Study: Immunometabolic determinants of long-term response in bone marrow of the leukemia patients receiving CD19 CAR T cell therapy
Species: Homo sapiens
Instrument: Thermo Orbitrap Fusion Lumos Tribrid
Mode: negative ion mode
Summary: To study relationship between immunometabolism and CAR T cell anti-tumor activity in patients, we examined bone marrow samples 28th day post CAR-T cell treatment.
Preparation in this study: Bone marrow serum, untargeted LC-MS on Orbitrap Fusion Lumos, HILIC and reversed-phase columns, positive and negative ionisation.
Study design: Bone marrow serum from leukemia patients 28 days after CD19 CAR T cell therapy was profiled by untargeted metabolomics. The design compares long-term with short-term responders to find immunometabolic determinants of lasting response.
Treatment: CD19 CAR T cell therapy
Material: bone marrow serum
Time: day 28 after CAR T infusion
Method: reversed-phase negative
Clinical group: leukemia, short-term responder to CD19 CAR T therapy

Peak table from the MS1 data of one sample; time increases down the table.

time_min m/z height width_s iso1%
12.65 340.9848 6.9e5 78 -
12.65 330.9820 4.6e5 26 -
12.65 597.0558 4.5e5 20 -
12.66 583.0399 1.2e6 30 -
12.66 517.0310 1.1e6 50 -
12.66 447.0087 1.1e6 78 -
12.66 398.9895 8.8e5 73 -
12.66 553.0319 5.1e5 30 -
12.66 370.9778 5.1e5 36 -
12.66 647.0510 4.8e5 21 -
12.66 389.0224 4.1e5 4 -
12.66 306.9825 3.5e5 64 -
12.66 380.9796 3.3e5 7 -
12.67 402.9841 7.8e5 35 -
12.67 450.9839 5.7e5 32 -
12.67 631.0230 3.3e5 6 -
12.68 226.9947 1.2e6 111 -
12.68 461.0059 1.2e6 73 -
12.68 611.0346 1.1e6 34 -
12.68 428.9993 1.1e6 78 -
12.68 437.0050 1.1e6 71 -
12.68 478.9964 1.1e6 45 -
12.68 457.0117 9.9e5 56 -
12.68 276.9914 9.8e5 111 -
12.68 404.9808 6.4e5 72 -
12.68 134.8946 6.4e5 9 -
12.68 236.9793 4.6e5 63 -
12.68 236.9959 4.4e5 77 -
12.68 512.2690 4.1e5 5 -
12.68 741.0395 4.0e5 4 -
12.69 362.9887 7.1e5 48 -
12.69 394.9770 5.6e5 28 -
12.69 162.9988 5.0e5 69 -
12.69 574.9964 4.3e5 4 -
12.69 464.9807 4.0e5 19 -
12.69 657.0563 3.8e5 6 -
12.69 588.9937 3.7e5 4 -
12.69 516.0184 3.6e5 11 -
12.69 406.9772 3.5e5 8 -
12.69 258.9816 3.4e5 10 -
